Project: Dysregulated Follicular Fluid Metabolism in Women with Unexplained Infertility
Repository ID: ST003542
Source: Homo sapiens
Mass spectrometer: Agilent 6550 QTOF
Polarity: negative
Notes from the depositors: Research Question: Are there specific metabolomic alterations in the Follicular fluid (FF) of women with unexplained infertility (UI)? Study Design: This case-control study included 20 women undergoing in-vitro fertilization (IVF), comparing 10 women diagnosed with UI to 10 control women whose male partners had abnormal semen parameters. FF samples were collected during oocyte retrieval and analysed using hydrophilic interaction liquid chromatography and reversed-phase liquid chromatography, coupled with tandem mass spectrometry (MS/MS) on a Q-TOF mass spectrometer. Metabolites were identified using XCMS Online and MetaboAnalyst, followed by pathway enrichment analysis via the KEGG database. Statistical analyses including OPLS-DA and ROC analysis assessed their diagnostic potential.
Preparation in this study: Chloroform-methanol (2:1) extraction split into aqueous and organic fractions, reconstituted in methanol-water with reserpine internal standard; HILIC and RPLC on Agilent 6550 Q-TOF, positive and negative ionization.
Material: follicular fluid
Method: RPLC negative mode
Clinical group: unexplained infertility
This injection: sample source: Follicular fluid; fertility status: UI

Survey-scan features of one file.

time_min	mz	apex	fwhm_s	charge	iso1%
0.63	186.8722	4.7e2	34	-	-
0.63	264.9889	4.5e2	31	-	-
0.64	341.0020	3.0e2	6	-	-
0.68	212.8940	5.3e2	31	-	-
0.68	286.9107	4.9e2	36	-	-
0.68	135.8911	4.3e2	8	-	-
0.70	173.8407	6.1e2	44	-	-
0.71	218.9864	5.2e2	14	-	-
0.71	230.9857	5.1e2	17	-	-
0.71	272.9060	3.9e2	37	-	-
0.71	297.8202	3.4e2	16	-	-
0.73	260.7866	5.2e2	20	-	-
0.73	232.9855	4.6e2	7	-	-
0.75	132.9201	1.6e3	71	-	-
0.75	154.9504	8.2e2	5	-	-
0.75	130.9922	6.0e2	6	-	-
0.75	163.0010	5.7e2	34	-	-
0.75	268.9108	4.9e2	23	-	-
0.75	224.9956	4.9e2	20	-	-
0.75	133.8852	4.8e2	15	-	-
0.76	234.9302	1.1e3	24	-	-
0.76	312.8786	1.1e3	37	-	-
0.76	216.9885	4.7e2	6	-	-
0.78	198.9527	7.8e2	31	-	-
0.78	177.8432	4.7e2	10	-	-
0.78	144.9454	4.6e2	8	-	-
0.78	258.9199	4.4e2	50	-	-
0.78	210.9982	4.1e2	8	-	-
0.78	276.9927	3.6e2	7	-	-
0.78	296.9964	3.4e2	11	-	-
0.80	207.8323	4.9e2	8	-	-
0.81	180.9883	6.7e2	32	-	-
0.81	222.8405	5.2e2	14	-	-
0.81	256.8216	5.1e2	50	-	-
0.81	311.8809	4.5e2	32	-	-
0.81	154.9896	3.2e2	11	-	-
0.83	217.8495	6.8e2	13	-	-
0.83	192.8852	6.0e2	14	-	-
0.87	135.8942	6.1e2	11	-	-
0.87	268.7965	4.6e2	8	-	-
0.87	254.9843	4.4e2	15	-	-
0.87	298.9921	4.0e2	9	-	-
0.87	125.8721	3.6e2	15	-	-
0.87	318.9993	3.6e2	18	-	-
0.88	218.9894	4.7e2	9	-	-
0.90	154.9477	1.1e3	16	-	-
0.90	182.9544	5.2e2	16	-	-
0.90	170.9446	4.4e2	23	-	-
0.90	300.9895	4.2e2	8	-	-
0.90	248.9932	4.0e2	9	-	-
0.90	240.9875	3.7e2	8	-	-
0.92	214.9908	4.6e2	8	-	-
0.92	264.9887	4.2e2	10	-	-
0.92	310.9130	4.0e2	6	-	-
0.93	230.9034	6.8e2	16	-	-
0.93	115.9198	4.6e2	18	-	-
0.93	262.9956	3.1e2	5	-	-
0.95	232.9238	1.1e3	16	-	-
0.95	207.8359	5.7e2	7	-	-
0.95	258.8208	5.4e2	8	-	-
0.95	252.9909	4.1e2	6	-	-
0.95	202.8022	3.2e2	7	-	-
0.97	168.9482	5.5e2	63	-	-
0.97	308.9936	4.1e2	6	-	-
0.98	266.9859	4.3e2	13	-	-
1.00	254.9872	5.6e2	11	-	-
1.07	158.8918	3.6e3	18	-	-
1.07	539.1347	3.2e3	12	-	-
1.07	143.8866	2.9e3	13	-	-
1.07	110.9245	2.7e3	18	-	-
1.07	142.9148	2.5e3	16	-	-
1.07	126.9023	1.8e3	13	-	-
1.07	112.9048	1.7e3	20	-	-
1.15	164.9251	3.6e3	15	-	-
1.15	165.0385	3.4e3	15	-	-
1.15	170.9432	2.2e3	19	-	-
1.15	133.0129	2.2e3	14	-	-
1.15	160.9146	2.0e3	15	-	-
1.15	135.0289	1.6e3	14	-	-
1.15	124.0071	1.2e3	12	-	-
1.15	154.9933	9.0e2	19	-	-
1.21	262.7826	2.8e3	10	-	-
1.21	146.0435	2.1e3	14	-	-
1.21	188.9996	1.8e3	18	-	-
1.21	192.9891	1.8e3	20	-	-
1.21	111.0090	1.4e3	16	-	-
1.21	132.0287	1.4e3	14	-	-
1.21	250.9942	1.3e3	18	-	-
1.21	116.9948	1.3e3	21	-	-
1.21	122.8924	1.3e3	21	-	-
1.21	157.8620	1.2e3	29	-	-
1.21	216.9890	9.5e2	29	-	-
1.21	280.9815	8.5e2	22	-	-
1.21	340.9962	7.5e2	19	-	-
1.21	165.8361	5.6e2	28	-	-
1.27	355.0034	2.9e3	8	-	-
1.27	410.9656	2.5e3	7	-	-
1.27	136.8617	1.7e3	32	-	-
1.27	348.9859	1.3e3	9	-	-
1.27	428.9391	9.9e2	7	-	-
1.27	333.0055	6.4e2	15	-	-
1.31	436.9807	9.0e2	5	-	-
1.31	274.9943	5.9e2	15	-	-
1.31	240.9893	5.4e2	9	-	-
1.31	118.0290	5.0e2	20	-	-
1.32	357.0372	3.2e3	8	-	-
1.32	234.8577	2.4e3	11	-	-
1.32	176.8991	2.0e3	14	-	-
1.32	164.0373	9.2e2	8	-	-
1.32	212.0004	8.5e2	9	-	-
1.32	396.1219	7.0e2	15	-	-
1.32	294.8108	5.7e2	13	-	-
1.32	336.9898	5.1e2	13	-	-
1.34	236.8547	1.5e3	11	-	-
1.34	130.0857	1.3e3	16	-	-
1.34	112.0500	9.7e2	6	-	-
1.34	292.8180	8.4e2	6	-	-
1.34	178.8941	8.3e2	11	-	-
1.34	188.0935	6.9e2	13	-	-
1.34	158.9158	6.2e2	14	-	-
1.34	214.8623	6.0e2	21	-	-
1.36	228.8408	2.4e3	13	-	-
1.36	260.8716	1.8e3	14	-	-
1.36	107.0490	1.8e3	18	-	-
1.36	230.8377	1.5e3	21	-	-
1.36	228.9902	6.4e2	18	-	-
1.36	286.7990	5.4e2	15	-	-
1.36	188.8519	5.3e2	18	-	-
1.36	246.9963	4.7e2	11	-	-
1.40	254.8547	1.3e3	17	-	-
1.40	140.0810	1.1e3	12	-	-
1.40	242.9855	8.7e2	26	-	-
1.40	274.8634	5.6e2	12	-	-
1.40	314.9842	5.3e2	20	-	-
1.40	202.1077	5.0e2	13	-	-
1.40	151.0388	5.0e2	16	-	-
1.40	292.1400	5.0e2	14	-	-
1.40	334.9966	4.6e2	16	-	-
1.40	190.8847	4.3e2	11	-	-
1.41	156.8944	3.4e3	430	-	-
1.41	156.9131	2.5e3	25	-	-
1.41	172.8787	2.2e3	25	-	-
1.41	184.0715	1.0e3	12	-	-
1.41	232.8752	8.2e2	16	-	-
1.41	313.8777	8.0e2	10	-	-
1.41	208.8555	7.7e2	29	-	-
1.41	218.8861	7.0e2	12	-	-
1.41	238.8846	6.8e2	9	-	-
1.41	336.8549	6.0e2	11	-	-
1.41	105.0003	5.9e2	18	-	-
1.41	116.0487	5.7e2	19	-	-
1.41	194.9266	5.6e2	27	-	-
1.41	268.8504	5.1e2	23	-	-
1.41	209.9724	4.1e2	6	-	-
1.41	163.0392	2.9e2	12	-	-
1.45	171.0646	1.8e3	17	-	-
1.45	186.8553	9.8e2	24	-	-
1.45	206.8591	9.3e2	31	-	-
1.45	170.9876	7.9e2	24	-	-
1.45	305.0484	7.6e2	19	-	-
1.45	192.8780	7.4e2	29	-	-
1.45	207.9767	7.2e2	6	-	-
1.45	354.9924	6.5e2	13	-	-
1.45	170.0423	6.4e2	13	-	-
1.45	114.0545	5.7e2	17	-	-
1.45	284.9995	5.3e2	8	-	-
1.45	136.8888	4.7e2	12	-	-
1.45	140.9948	4.5e2	14	-	-
1.45	308.9959	4.2e2	16	-	-
1.45	329.0027	4.2e2	12	-	-
1.45	257.9882	3.0e2	11	-	-
1.49	203.0813	1.5e3	19	-	-
1.49	127.0745	1.1e3	14	-	-
1.49	314.0792	7.3e2	17	-	-
1.49	215.0005	7.0e2	6	-	-
1.49	220.9840	6.5e2	9	-	-
1.49	276.9939	6.2e2	8	-	-
1.49	312.8150	4.7e2	15	-	-
1.49	152.9954	4.2e2	8	-	-
1.49	257.0056	4.1e2	15	-	-
1.49	223.9539	3.9e2	15	-	-
1.51	164.0695	2.2e3	14	-	-
1.51	312.8805	1.8e3	67	-	-
1.51	314.8781	1.5e3	25	-	-
1.51	263.1017	8.8e2	16	-	-
1.51	356.9888	4.7e2	6	-	-
1.51	224.0088	4.6e2	13	-	-
1.52	303.0482	1.4e3	18	-	-
1.52	273.9697	7.7e2	13	-	-
1.52	377.0860	6.9e2	11	-	-
1.52	205.1072	6.7e2	17	-	-
1.52	280.9841	6.6e2	14	-	-
1.52	367.0023	4.1e2	8	-	-
1.52	194.9857	3.4e2	17	-	-
1.52	144.9902	3.2e2	10	-	-
1.54	116.0355	7.8e2	18	-	-
1.54	310.8786	6.7e2	25	-	-
1.54	313.8794	6.6e2	17	-	-
1.54	234.9278	6.1e2	6	-	-
1.54	252.8783	5.1e2	26	-	-
1.54	196.9846	4.3e2	12	-	-
1.54	259.9927	3.6e2	9	-	-
1.54	166.9920	2.8e2	7	-	-
1.56	236.8573	7.4e2	12	-	-
1.56	236.9112	7.2e2	26	-	-
1.56	198.9997	6.7e2	16	-	-
1.56	324.9893	4.4e2	8	-	-
1.56	240.9895	3.6e2	12	-	-
1.59	178.0493	2.3e3	17	-	-
1.59	175.0959	6.2e2	24	-	-
1.59	135.8943	4.8e2	9	-	-
1.59	220.9268	4.1e2	15	-	-
1.61	187.0962	2.6e3	20	-	-
1.61	251.0575	1.8e3	10	-	-
1.61	158.9197	6.6e2	9	-	-
1.61	162.9994	5.9e2	35	-	-
1.61	243.1306	5.3e2	7	-	-
1.61	282.9839	4.9e2	8	-	-
1.61	286.9880	4.9e2	8	-	-
1.61	256.9662	3.9e2	8	-	-
1.63	223.8351	9.6e2	7	-	-
1.63	220.9842	8.1e2	27	-	-
1.63	144.0437	7.4e2	19	-	-
1.63	118.0287	5.5e2	144	-	-
1.64	242.9882	6.3e2	10	-	-
1.64	142.9485	6.0e2	24	-	-
1.66	175.8381	6.9e2	118	-	-
1.66	210.8979	6.6e2	17	-	-
1.66	304.9835	6.3e2	13	-	-
1.66	199.0021	6.1e2	11	-	-
1.66	252.8823	5.4e2	21	-	-
1.66	204.9885	5.2e2	20	-	-
1.66	246.9995	4.2e2	14	-	-
1.68	145.0855	1.2e3	16	-	-
1.68	200.9201	4.7e2	6	-	-
1.68	168.9491	4.3e2	9	-	-
1.68	256.7673	3.5e2	11	-	-
1.68	164.9229	3.4e2	8	-	-
1.69	208.9021	7.2e2	27	-	-
1.69	180.9887	6.3e2	4	-	-
1.69	256.8224	4.7e2	8	-	-
1.71	179.8401	4.6e2	34	-	-
1.71	248.9959	4.4e2	6	-	-
1.71	112.9040	4.1e2	11	-	-
1.71	170.9435	3.6e2	12	-	-
1.71	358.9890	3.5e2	9	-	-
1.73	171.0180	4.8e2	21	-	-
1.73	258.7634	3.1e2	10	-	-
1.74	217.8462	5.5e2	18	-	-
1.74	164.9271	3.9e2	12	-	-
1.74	374.9947	2.8e2	9	-	-
1.78	333.1090	3.2e2	6	-	-
1.79	135.8940	5.7e2	23	-	-
1.79	236.9061	5.3e2	16	-	-
1.81	230.9846	5.0e2	16	-	-
1.81	192.9868	4.4e2	10	-	-
1.81	318.9829	4.2e2	12	-	-
1.81	262.9955	3.0e2	9	-	-
1.83	210.9306	5.9e2	34	-	-
1.83	252.9418	3.6e2	11	-	-
1.83	260.7869	3.4e2	8	-	-
1.84	223.8375	1.4e3	68	-	-
1.84	162.9976	4.9e2	18	-	-
1.86	258.8182	6.5e2	40	-	-
1.86	218.9316	5.9e2	15	-	-
1.86	256.8216	5.9e2	29	-	-
1.86	160.9148	4.6e2	11	-	-
1.86	154.9905	4.5e2	15	-	-
1.86	168.9488	3.7e2	8	-	-
1.86	117.9257	3.2e2	16	-	-
1.88	154.9476	1.1e3	29	-	-
1.88	186.8709	6.0e2	20	-	-
1.88	173.8361	5.7e2	36	-	-
1.89	261.8124	4.1e2	4	-	-
1.89	324.9897	3.6e2	13	-	-
1.89	240.9900	3.0e2	7	-	-
1.91	190.8906	5.0e2	15	-	-
1.91	121.0292	4.6e2	11	-	-
1.91	253.8255	4.4e2	33	-	-
1.91	264.7801	3.9e2	10	-	-
1.91	354.9921	3.5e2	12	-	-
1.93	259.8144	2.2e3	235	-	-
1.93	217.8485	6.3e2	39	-	-
1.93	256.7668	4.5e2	60	-	-
1.93	200.9204	4.4e2	16	-	-
1.93	141.8684	3.6e2	14	-	-
1.96	208.9036	9.1e2	11	-	-
1.96	266.9853	5.4e2	28	-	-
1.96	168.9907	3.9e2	7	-	-
1.96	284.9955	3.5e2	9	-	-
1.98	134.9160	5.5e2	29	-	-
1.98	206.8565	4.7e2	9	-	-
1.98	146.0239	4.4e2	28	-	-
1.98	244.9833	3.3e2	8	-	-
2.00	192.9888	7.8e2	52	-	-
2.00	164.9245	2.9e2	10	-	-
2.04	168.0415	9.8e2	8	-	-
2.04	232.9256	9.2e2	38	-	-
2.04	204.9897	5.9e2	26	-	-
2.04	152.9954	5.1e2	12	-	-
2.04	264.9905	4.7e2	16	-	-
2.04	224.9958	4.2e2	16	-	-
2.05	229.0523	1.5e3	36	-	-
2.05	311.8811	5.7e2	77	-	-
2.05	210.9277	5.6e2	11	-	-
2.07	407.9016	4.0e2	10	-	-
2.07	182.9531	3.6e2	19	-	-
2.09	354.0621	7.2e2	12	-	-
2.09	192.8842	6.3e2	113	-	-
2.09	391.0011	3.3e2	5	-	-
2.10	280.9841	5.8e2	32	-	-
2.10	177.8401	4.2e2	12	-	-
2.10	168.9481	3.9e2	9	-	-
2.10	262.9976	3.7e2	10	-	-
2.10	276.9908	3.3e2	15	-	-
2.12	246.9966	4.9e2	10	-	-
2.12	215.0309	3.9e2	17	-	-
2.12	135.8912	3.7e2	9	-	-
2.12	194.8796	3.4e2	6	-	-
2.12	171.8320	3.1e2	15	-	-
2.15	377.0847	3.7e2	12	-	-
2.15	204.8246	3.5e2	7	-	-
2.15	315.0104	3.1e2	9	-	-
2.15	292.9817	2.9e2	15	-	-
2.17	349.1042	5.3e2	36	-	-
2.17	230.9850	4.9e2	16	-	-
2.17	264.7807	4.9e2	18	-	-
2.17	300.9894	4.2e2	13	-	-
2.17	320.9799	2.6e2	8	-	-
2.19	297.8200	3.6e2	10	-	-
2.19	324.9910	3.4e2	11	-	-
2.19	316.9877	2.8e2	14	-	-
2.20	206.8600	4.3e2	10	-	-
2.20	268.9117	4.1e2	29	-	-
2.22	216.9889	4.5e2	34	-	-
2.22	202.8022	3.3e2	23	-	-
2.22	254.7693	2.8e2	10	-	-
2.24	184.9488	3.0e2	7	-	-
2.25	130.9238	9.8e2	117	-	-
2.25	160.9155	5.4e2	23	-	-
2.25	112.9058	4.9e2	33	-	-
2.27	260.7867	3.3e2	6	-	-
2.27	178.9937	3.1e2	7	-	-
2.29	310.9148	5.4e2	7	-	-
2.30	201.1120	3.3e2	12	-	-
2.34	228.9865	4.7e2	20	-	-
2.34	182.9540	4.6e2	10	-	-
2.34	331.9200	4.4e2	31	-	-
2.34	230.8381	3.9e2	10	-	-
2.37	232.9248	1.1e3	40	-	-
2.37	230.9890	5.8e2	7	-	-
2.37	348.8859	5.7e2	75	-	-
2.37	168.9475	4.9e2	15	-	-
2.39	115.9196	5.6e2	31	-	-
2.39	177.8455	5.1e2	10	-	-
2.42	310.8794	5.2e2	41	-	-
2.44	180.9887	7.0e2	19	-	-
2.44	172.8808	4.3e2	4	-	-
2.46	218.9885	4.5e2	9	-	-
2.46	190.8874	3.7e2	17	-	-
2.47	244.9856	3.8e2	9	-	-
2.49	332.9176	4.2e2	85	-	-
2.53	152.8778	4.4e2	10	-	-
2.53	154.9917	3.5e2	16	-	-
2.54	406.9002	1.9e3	162	-	-
2.54	160.9155	6.9e2	5	-	-
2.56	115.9194	4.0e2	9	-	-
2.56	308.9979	3.6e2	8	-	-
2.58	218.9302	5.5e2	55	-	-
2.58	262.7832	4.9e2	7	-	-
2.58	198.9543	4.5e2	12	-	-
2.58	112.9847	4.0e2	31	-	-
2.58	408.8961	4.0e2	10	-	-
2.59	110.9071	7.8e2	113	-	-
2.59	204.9880	5.8e2	24	-	-
2.59	407.9011	5.0e2	40	-	-
2.59	176.9001	3.7e2	8	-	-
2.61	164.9266	6.6e2	64	-	-
2.61	408.9009	5.7e2	13	-	-
2.61	217.8503	5.6e2	16	-	-
2.61	134.9168	5.3e2	20	-	-
2.61	214.9951	4.0e2	5	-	-
2.61	254.9386	2.8e2	11	-	-
2.63	176.8347	1.2e3	65	-	-
2.63	270.9083	7.4e2	68	-	-
2.63	272.9057	3.6e2	31	-	-
2.64	264.9900	6.3e2	68	-	-
2.64	220.9828	4.7e2	7	-	-
2.64	231.0060	3.7e2	12	-	-
2.64	212.8937	3.5e2	13	-	-
2.66	170.9880	6.4e2	62	-	-
2.66	217.8472	5.3e2	32	-	-
2.66	232.9830	3.4e2	7	-	-
2.68	208.9025	9.2e2	12	-	-
2.68	286.9106	3.6e2	21	-	-
2.68	345.0009	3.0e2	9	-	-
2.71	218.9287	5.6e2	11	-	-
2.71	142.9487	5.2e2	9	-	-
2.73	125.8722	3.9e2	28	-	-
2.73	190.9960	3.1e2	8	-	-
